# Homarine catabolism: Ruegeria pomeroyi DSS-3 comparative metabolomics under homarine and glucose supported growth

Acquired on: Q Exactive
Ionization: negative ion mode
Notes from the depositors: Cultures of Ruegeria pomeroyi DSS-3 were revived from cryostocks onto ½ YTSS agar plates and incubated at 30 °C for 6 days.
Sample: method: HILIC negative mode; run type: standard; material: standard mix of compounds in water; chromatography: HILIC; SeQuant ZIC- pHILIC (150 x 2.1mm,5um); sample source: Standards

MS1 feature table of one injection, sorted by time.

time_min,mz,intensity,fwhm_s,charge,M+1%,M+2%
8.06,266.1147,3.3e5,6,-,-,-
8.06,163.0616,2.5e5,10,-,-,-
8.06,150.0663,1.9e5,11,-,-,-
8.06,185.0450,1.9e5,4,-,-,-
8.06,124.0505,1.8e5,17,-,-,-
8.06,147.0666,1.8e5,22,-,-,-
8.06,135.0666,1.7e5,7,-,-,-
8.06,66.0085,1.7e5,6,-,-,-
8.06,95.0238,1.7e5,9,-,-,-
8.06,97.0647,1.5e5,6,-,-,-
8.06,141.0547,1.5e5,4,-,-,-
8.06,155.0088,1.5e5,4,-,-,-
8.06,186.0777,1.4e5,15,-,-,-
8.06,162.0665,1.3e5,8,-,-,-
8.06,149.0459,1.3e5,12,-,-,-
8.06,140.0707,1.3e5,4,-,-,-
8.06,202.0725,1.2e5,7,-,-,-
8.06,139.0502,1.1e5,6,-,-,-
8.06,173.0823,1.1e5,19,-,-,-
8.06,69.0081,1.0e5,13,-,-,-
8.06,200.0935,9.5e4,7,-,-,-
8.06,172.0621,9.2e4,8,-,-,-
8.06,134.0713,8.4e4,20,-,-,-
8.06,179.0565,7.7e4,8,-,-,-
8.06,164.0456,7.7e4,22,-,-,-
8.06,127.0502,7.6e4,6,-,-,-
8.06,84.0191,7.4e4,7,-,-,-
8.06,162.0776,7.3e4,16,-,-,-
8.06,225.0890,7.0e4,11,-,-,-
8.06,135.0553,6.8e4,16,-,-,-
8.06,178.0613,6.3e4,6,-,-,-
8.06,110.0428,6.1e4,7,-,-,-
8.06,138.0298,4.7e4,7,-,-,-
8.06,165.0773,4.7e4,7,-,-,-
8.06,211.9119,4.3e4,7,-,-,-
8.06,72.9919,4.3e4,10,-,-,-
8.06,112.0391,4.2e4,6,-,-,-
8.06,61.0082,3.9e4,7,-,-,-
8.07,133.0509,2.6e5,14,-,-,-
8.07,144.0557,1.1e5,14,-,-,-
8.07,61.0360,1.0e5,8,-,-,-
8.07,116.0242,7.3e4,15,-,-,-
8.07,173.0459,7.0e4,12,-,-,-
8.07,185.0824,6.1e4,19,-,-,-
8.07,150.0299,4.0e4,12,-,-,-
8.07,156.0553,3.4e4,9,-,-,-
8.10,120.0556,3.5e5,14,-,-,-
8.10,171.0667,2.7e5,13,-,-,-
8.10,131.0353,2.7e5,13,-,-,-
8.10,130.0400,2.6e5,15,-,-,-
8.10,118.0399,2.3e5,13,-,-,-
8.10,157.0510,1.9e5,13,-,-,-
8.10,90.0085,1.2e5,8,-,-,-
8.10,198.0779,8.7e4,13,-,-,-
8.10,133.0396,7.6e4,16,-,-,-
8.10,89.0133,7.6e4,16,-,-,-
8.10,119.0603,7.2e4,13,-,-,-
8.10,184.0618,6.8e4,10,-,-,-
8.10,216.0884,6.4e4,15,-,-,-
8.10,190.0727,6.0e4,10,-,-,-
8.10,210.0780,5.7e4,11,-,-,-
8.10,133.0590,5.6e4,7,-,-,-
8.10,226.8656,5.3e4,41,-,-,-
8.10,152.0456,4.7e4,17,-,-,-
8.10,191.0569,3.3e4,11,-,-,-
8.12,177.0773,8.7e4,19,-,-,-
8.12,96.0555,7.4e4,46,-,-,-
8.12,289.9086,5.2e4,16,-,-,-
8.13,256.0857,4.6e4,8,-,-,-
8.13,129.0546,3.7e4,11,-,-,-
8.15,61.0171,1.8e5,12,-,-,-
8.15,209.9337,1.8e5,17,-,-,-
8.15,287.9115,1.4e5,20,-,-,-
8.15,156.9956,8.0e4,41,-,-,-
8.15,167.8358,5.1e4,8,-,-,-
8.16,140.9851,1.0e5,105,-,-,-
8.16,169.8331,7.1e4,7,-,-,-
8.16,132.8667,6.7e4,12,-,-,-
8.16,170.8324,6.1e4,13,-,-,-
8.16,112.0141,4.7e4,18,-,-,-
8.16,290.9058,4.5e4,13,-,-,-
8.16,71.0126,4.3e4,9,-,-,-
8.16,94.9238,3.7e4,6,-,-,-
8.18,288.9089,3.9e5,16,-,-,-
8.18,364.8892,2.2e5,16,1,30,-
8.18,92.9268,7.2e4,8,-,-,-
8.18,130.9562,6.5e4,13,-,-,-
8.18,246.0571,6.2e4,12,-,-,-
8.18,128.0091,4.3e4,17,-,-,-
8.20,134.8936,3.0e5,11,-,-,-
8.20,136.8907,9.5e4,13,-,-,-
8.20,230.9164,5.3e4,8,-,-,-
8.20,123.9636,4.2e4,29,-,-,-
8.21,146.0714,1.9e5,5,-,-,-
8.21,96.9685,1.7e5,14,-,-,-
8.21,268.9014,7.5e4,19,-,-,-
8.21,202.0726,7.3e4,13,-,-,-
8.21,98.9656,6.9e4,8,-,-,-
8.21,61.0262,5.6e4,21,-,-,-
8.21,140.0707,5.5e4,23,-,-,-
8.21,228.0696,4.6e4,14,-,-,-
8.21,88.9869,3.9e4,6,-,-,-
8.23,366.8863,9.9e4,18,-,-,-
8.23,346.8787,7.5e4,17,-,-,-
8.23,442.8667,5.0e4,17,-,-,-
8.23,78.9730,3.8e4,15,-,-,-
8.23,204.0404,3.3e4,6,-,-,-
8.26,211.9308,7.9e4,13,-,-,-
8.28,212.9281,4.8e4,15,-,-,-
8.29,136.0506,2.9e5,25,-,-,-
8.29,134.0349,2.5e5,15,-,-,-
8.29,110.0348,2.2e5,31,-,-,-
8.29,123.0552,2.1e5,61,-,-,-
8.29,136.0393,2.1e5,13,-,-,-
8.29,118.0399,1.9e5,30,-,-,-
8.29,107.0239,1.7e5,5,-,-,-
8.29,135.0554,7.0e4,24,-,-,-
8.29,113.0345,6.6e4,33,-,-,-
8.29,165.0773,6.1e4,31,-,-,-
8.29,154.0499,4.8e4,14,-,-,-
8.29,173.0458,4.7e4,5,-,-,-
8.29,99.9246,4.4e4,7,-,-,-
8.31,121.0396,7.9e4,18,-,-,-
8.31,226.8623,4.5e4,5,-,-,-
8.31,157.0112,4.3e4,10,-,-,-
8.31,140.0455,4.0e4,11,-,-,-
8.32,320.0474,1.3e5,19,-,-,-
8.32,214.0798,1.3e5,32,-,-,-
8.35,61.0166,2.2e5,5,-,-,-
8.35,108.0191,1.0e5,18,-,-,-
8.37,119.0338,1.6e5,15,-,-,-
8.37,281.2489,3.4e4,8,-,-,-
8.38,119.0603,3.1e4,5,-,-,-
8.38,144.9744,3.0e4,7,-,-,-
8.40,61.0164,1.7e5,9,-,-,-
8.40,194.9393,1.6e5,33,-,-,-
8.40,159.0667,1.5e5,13,-,-,-
8.40,252.0851,7.0e4,11,-,-,-
8.40,141.0546,4.1e4,9,-,-,-
8.41,142.0863,1.6e5,17,-,-,-
8.41,119.0238,4.5e4,7,-,-,-
8.41,146.0237,3.7e4,10,-,-,-
8.43,230.1031,3.3e5,17,-,-,-
8.43,171.1382,7.1e4,53,-,-,-
8.43,116.0342,6.0e4,34,-,-,-
8.43,290.0369,6.0e4,10,-,-,-
8.43,184.0618,4.9e4,13,-,-,-
8.43,283.6373,3.8e4,22,-,-,-
8.44,186.1129,2.1e5,17,-,-,-
8.44,311.9017,1.3e5,26,-,-,-
8.44,114.5469,1.3e5,18,-,-,-
8.44,313.9311,1.2e5,41,-,-,-
8.44,114.9330,6.2e4,49,-,-,-
8.46,84.0191,6.0e4,15,-,-,-
8.46,133.0590,4.4e4,19,-,-,-
8.46,203.0927,3.0e4,8,-,-,-
8.47,336.3272,4.5e4,24,-,-,-
8.47,61.0257,4.2e4,11,-,-,-
8.47,126.9040,3.3e4,6,-,-,-
8.49,292.8915,3.4e5,30,-,-,-
8.49,164.0457,4.5e4,11,-,-,-
8.49,154.0864,4.2e4,11,-,-,-
8.51,191.0932,4.3e4,16,-,-,-
8.51,226.8599,4.2e4,12,-,-,-
8.52,272.8833,2.4e5,43,-,-,-
8.52,234.9213,1.2e5,35,-,-,-
8.52,370.8687,1.0e5,31,-,-,-
8.52,61.0359,8.5e4,17,-,-,-
8.52,404.0686,7.7e4,10,-,-,-
8.52,134.9720,6.8e4,31,-,-,-
8.52,294.8883,5.7e4,25,-,-,-
8.52,128.0091,5.3e4,13,-,-,-
8.52,311.1688,4.6e4,17,-,-,-
8.52,78.9730,4.3e4,24,-,-,-
8.52,83.0126,4.2e4,11,-,-,-
8.52,242.1033,3.9e4,16,-,-,-
8.52,115.0025,3.6e4,5,-,-,-
8.54,195.9052,2.1e5,88,-,-,-
8.54,192.9108,7.8e4,37,-,-,-
8.54,169.0975,6.4e4,30,-,-,-
8.55,146.0714,1.7e5,11,-,-,-
8.55,156.9433,1.3e5,58,-,-,-
8.55,157.0112,4.2e4,12,-,-,-
8.58,61.0166,2.8e5,7,-,-,-
8.58,155.9460,2.0e5,64,-,-,-
8.58,293.8911,1.1e5,25,-,-,-
8.58,196.9026,7.5e4,18,-,-,-
8.58,136.9357,6.3e4,52,-,-,-
8.58,118.9257,5.0e4,13,-,-,-
8.60,233.9239,1.5e5,37,-,-,-
8.60,93.0082,6.8e4,5,-,-,-
8.60,95.9835,5.1e4,9,-,-,-
8.60,364.8892,4.3e4,6,-,-,-
8.61,61.0045,6.9e4,8,-,-,-
8.61,99.9246,6.4e4,29,-,-,-
8.61,94.9965,3.5e4,6,-,-,-
8.63,96.9836,2.2e5,205,-,-,-
8.63,90.9701,5.0e4,26,-,-,-
8.63,371.8684,3.1e4,5,-,-,-
8.64,160.0508,5.7e4,29,-,-,-
8.64,127.0502,4.9e4,10,-,-,-
8.64,162.0777,4.5e4,6,-,-,-
8.66,411.0896,3.2e4,9,-,-,-
8.67,135.0302,4.7e4,11,-,-,-
8.69,214.0811,1.2e5,5,-,-,-
8.69,80.0105,7.4e4,106,-,-,-
8.69,273.8832,5.7e4,42,-,-,-
8.69,137.9856,4.1e4,23,-,-,-
8.70,173.0456,4.2e4,26,-,-,-
8.70,190.0727,3.9e4,8,-,-,-
8.72,61.0169,2.4e5,14,-,-,-
8.72,129.0545,3.2e4,7,-,-,-
8.73,76.9868,4.8e4,13,-,-,-
8.73,432.0090,4.8e4,12,-,-,-
8.73,383.1230,4.6e4,6,-,-,-
8.73,115.0025,4.3e4,12,-,-,-
8.73,94.9620,3.6e4,7,-,-,-
8.73,119.0603,3.5e4,16,-,-,-
8.73,215.0094,3.4e4,10,-,-,-
8.75,391.1542,4.1e4,12,-,-,-
8.76,203.0923,4.8e4,21,-,-,-
8.76,72.9918,3.9e4,9,-,-,-
8.78,354.0318,2.7e5,15,1,15,-
8.78,287.0772,1.3e5,17,-,-,-
8.78,202.0479,1.2e5,16,-,-,-
8.78,133.0397,6.2e4,11,-,-,-
8.78,187.0971,4.3e4,18,-,-,-
8.79,72.0079,5.1e4,26,-,-,-
8.81,78.9656,1.7e5,160,-,-,-
8.81,415.9812,1.2e5,18,-,-,-
8.81,215.0920,7.7e4,23,-,-,-
8.81,108.0385,4.1e4,12,-,-,-
8.81,147.0290,3.6e4,17,-,-,-
8.81,138.0299,3.3e4,8,-,-,-
8.82,339.1562,7.4e4,13,-,-,-
8.82,325.1843,3.8e4,10,-,-,-
8.86,66.0085,2.3e5,6,-,-,-
8.86,154.0864,4.9e4,26,-,-,-
8.86,133.0589,4.6e4,11,-,-,-
8.87,61.0155,1.2e5,7,-,-,-
8.89,109.5406,8.0e4,17,-,-,-
8.89,158.0813,7.2e4,11,-,-,-
8.89,314.0370,6.1e4,18,-,-,-
8.89,186.0200,5.1e4,16,-,-,-
8.89,61.0054,3.9e4,13,-,-,-
8.90,217.1270,7.2e4,7,-,-,-
8.90,127.0503,6.1e4,9,-,-,-
8.90,123.9143,4.5e4,55,-,-,-
8.92,61.0166,2.2e5,7,-,-,-
8.92,107.0432,1.9e5,6,-,-,-
8.92,260.1139,1.4e5,23,-,-,-
8.92,140.0706,6.9e4,15,-,-,-
8.92,135.0665,6.2e4,12,-,-,-
8.92,116.0342,4.8e4,12,-,-,-
8.92,236.0593,4.2e4,16,-,-,-
8.92,134.0714,3.9e4,11,-,-,-
8.92,94.9966,3.5e4,8,-,-,-
8.93,157.0499,2.4e5,28,-,-,-
8.93,166.0336,8.4e4,16,-,-,-
8.93,201.1001,8.3e4,16,-,-,-
8.93,83.0126,7.5e4,8,-,-,-
8.93,226.8549,5.2e4,8,-,-,-
8.93,121.0396,4.5e4,4,-,-,-
8.93,152.0344,4.1e4,10,-,-,-
8.95,393.0527,1.4e5,13,-,-,-
8.95,113.0596,8.4e4,26,-,-,-
8.96,216.1237,3.4e5,20,-,-,-
8.96,88.9868,5.1e4,6,-,-,-
8.96,95.9835,4.9e4,8,-,-,-
8.96,72.0079,4.8e4,11,-,-,-
8.99,129.0739,8.0e4,15,-,-,-
8.99,76.0109,5.0e4,10,-,-,-
9.02,221.1542,4.8e4,22,-,-,-
9.02,283.6374,3.8e4,20,-,-,-
9.04,120.0556,3.1e5,4,-,-,-
9.04,133.0509,2.7e5,4,-,-,-
9.04,163.0617,2.7e5,4,-,-,-
9.04,171.0667,2.6e5,4,-,-,-
9.04,159.0665,2.3e5,5,-,-,-
9.04,105.0446,2.2e5,8,-,-,-
9.04,175.0617,1.6e5,7,-,-,-
9.04,100.0392,1.6e5,5,-,-,-
9.04,90.9701,1.3e5,4,-,-,-
9.04,370.8687,8.3e4,20,-,-,-
9.04,218.9629,5.2e4,10,-,-,-
9.04,164.0343,4.4e4,13,-,-,-
9.04,115.0057,3.8e4,14,-,-,-
9.05,273.8830,4.5e4,14,-,-,-
9.08,312.8993,5.5e4,23,-,-,-
9.08,129.0295,4.2e4,10,-,-,-
9.10,161.0450,7.8e4,14,-,-,-
9.10,101.0344,3.4e4,7,-,-,-
9.11,61.0258,5.6e4,27,-,-,-
9.11,293.8911,5.4e4,17,-,-,-
9.11,99.9246,3.7e4,6,-,-,-
9.13,439.0514,1.4e5,12,-,-,-
9.13,61.0035,6.6e4,15,-,-,-
9.13,88.9868,4.2e4,8,-,-,-
9.14,61.0166,3.0e5,10,-,-,-
9.14,209.0904,1.5e5,14,-,-,-
9.14,76.9868,5.7e4,7,-,-,-
9.16,169.0974,7.0e4,23,-,-,-
9.16,116.0342,5.3e4,8,-,-,-
9.17,65.0132,3.3e5,14,-,-,-
9.17,69.0081,6.5e4,10,-,-,-
9.17,290.9846,5.6e4,12,-,-,-
9.17,145.0972,5.0e4,5,-,-,-
9.17,61.0267,4.9e4,14,-,-,-
9.17,336.8982,4.1e4,7,-,-,-
9.19,105.0444,1.7e5,5,-,-,-
9.19,134.9720,5.2e4,21,-,-,-
9.20,66.0085,3.8e5,6,-,-,-
9.20,92.0242,3.5e5,15,-,-,-
9.20,121.0509,3.2e5,5,-,-,-
9.20,68.0130,3.1e5,10,-,-,-
9.20,148.0507,2.6e5,7,-,-,-
9.20,163.0617,2.3e5,15,-,-,-
9.20,134.0349,2.3e5,14,-,-,-
9.20,133.0509,2.0e5,16,-,-,-
9.20,65.9973,1.9e5,10,-,-,-
9.20,150.0663,1.8e5,13,-,-,-
9.20,107.0432,1.7e5,19,-,-,-
9.20,123.0553,1.7e5,19,-,-,-
9.20,124.0505,1.7e5,14,-,-,-
9.20,108.0192,1.7e5,5,-,-,-
9.20,138.0663,1.5e5,14,-,-,-
9.20,107.0239,1.5e5,15,-,-,-
9.20,125.0345,1.5e5,11,-,-,-
9.20,149.0459,1.2e5,15,-,-,-
9.20,67.0289,1.1e5,11,-,-,-
9.20,134.0713,1.1e5,6,-,-,-
9.20,177.0773,9.3e4,12,-,-,-
9.20,152.0456,8.0e4,5,-,-,-
9.20,187.0614,6.7e4,17,-,-,-
9.20,172.0621,6.5e4,14,-,-,-
9.20,135.0553,6.1e4,12,-,-,-
9.20,165.0772,5.9e4,11,-,-,-
9.20,110.0428,5.7e4,9,-,-,-
9.20,173.0458,5.3e4,8,-,-,-
9.20,146.0350,4.8e4,7,-,-,-
9.20,188.0926,4.6e4,8,-,-,-
9.20,116.0243,4.6e4,5,-,-,-
9.20,184.0619,4.2e4,6,-,-,-
9.22,214.0804,1.3e5,101,-,-,-
9.27,287.0773,1.1e5,14,-,-,-
9.28,61.1154,1.6e5,8,-,-,-
9.28,214.0810,1.1e5,5,-,-,-
9.28,135.0665,5.4e4,6,-,-,-
9.28,156.9956,5.2e4,28,-,-,-
9.28,283.6374,3.6e4,10,-,-,-
9.30,266.0518,1.3e5,14,-,-,-
9.30,93.0082,7.2e4,13,-,-,-
9.30,127.0502,6.2e4,16,-,-,-
9.30,157.0113,5.2e4,22,-,-,-
9.30,190.0729,4.8e4,14,-,-,-
9.31,454.9988,2.4e5,18,-,-,-
9.31,302.9813,1.2e5,11,-,-,-
9.31,199.1698,6.9e4,71,-,-,-
9.31,281.0334,6.0e4,11,-,-,-
9.31,115.0056,4.9e4,12,-,-,-
9.31,205.0716,4.4e4,14,-,-,-
9.31,451.0831,3.3e4,7,-,-,-
9.33,225.0376,2.5e5,13,-,-,-
9.33,436.9884,9.3e4,20,-,-,-
9.33,95.9835,4.8e4,5,-,-,-
9.34,198.0778,1.1e5,5,-,-,-
9.34,217.0714,1.1e5,19,-,-,-
9.34,399.0031,8.6e4,10,-,-,-
9.34,90.0085,7.6e4,14,-,-,-
9.34,133.0397,5.7e4,11,-,-,-
9.34,414.1440,5.3e4,10,-,-,-
9.34,123.9545,4.9e4,28,-,-,-
9.34,164.0821,4.0e4,6,-,-,-
9.36,407.1193,2.6e5,11,1,14,-
9.36,61.0368,5.7e4,10,-,-,-
9.37,146.0714,1.7e5,5,-,-,-
9.37,99.0075,1.3e5,18,-,-,-
9.37,169.0974,4.5e4,7,-,-,-
9.39,61.0165,3.3e5,6,-,-,-
9.39,473.2826,6.2e4,46,-,-,-
9.39,227.2013,4.6e4,19,-,-,-
9.40,95.0277,4.8e4,12,-,-,-
9.43,94.0335,1.2e5,14,-,-,-
9.43,226.8484,5.6e4,47,-,-,-
9.43,359.0105,5.6e4,11,-,-,-
9.45,182.0427,1.5e5,14,-,-,-
9.45,108.0310,9.3e4,12,-,-,-
9.46,334.0268,2.3e5,15,1,18,-
9.46,213.0736,1.5e5,8,-,-,-
9.46,635.0566,5.1e4,17,-,-,-
9.48,145.0509,3.5e5,5,-,-,-
9.48,150.0663,1.8e5,5,-,-,-
9.48,159.0665,1.5e5,8,-,-,-
9.48,201.0766,9.0e4,13,-,-,-
9.48,177.0773,8.7e4,10,-,-,-
9.48,67.0289,6.8e4,6,-,-,-
9.48,108.0555,6.7e4,33,-,-,-
9.48,187.0617,6.4e4,5,-,-,-
9.48,202.0729,5.0e4,10,-,-,-
9.48,72.0079,4.9e4,8,-,-,-
